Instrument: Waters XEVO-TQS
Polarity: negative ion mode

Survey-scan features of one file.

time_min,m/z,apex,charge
1.91,310.877,2.4e6,-
1.91,253.261,2.3e6,-
1.91,124.131,2.3e6,-
1.91,243.082,1.9e6,-
1.95,478.339,7.4e6,-
1.95,114.720,5.4e6,-
1.95,114.848,4.7e6,-
1.95,478.915,4.7e6,-
1.95,146.923,4.7e6,-
1.95,147.179,4.4e6,-
1.95,146.667,4.4e6,-
1.95,146.731,4.3e6,-
1.95,498.951,3.9e6,-
1.95,171.764,3.9e6,-
1.95,479.427,3.6e6,-
1.95,479.299,3.1e6,-
1.95,213.249,2.5e6,-
1.95,180.279,2.5e6,-
1.95,499.143,2.4e6,-
1.95,451.774,2.0e6,-
1.95,212.865,2.0e6,-
1.95,498.311,2.0e6,-
1.95,310.813,1.9e6,-
1.95,242.762,1.8e6,-
1.95,240.842,1.6e6,-
1.99,450.045,1.0e7,-
1.99,283.094,9.6e6,-
1.99,449.853,8.5e6,-
1.99,449.661,7.8e6,-
1.99,147.051,6.1e6,-
1.99,146.795,4.7e6,-
1.99,478.659,4.7e6,-
1.99,179.511,3.2e6,-
1.99,479.235,3.2e6,-
1.99,123.619,3.2e6,-
1.99,212.801,2.7e6,-
1.99,283.990,2.7e6,-
1.99,123.491,2.4e6,-
1.99,398.963,2.1e6,-
1.99,252.877,2.1e6,-
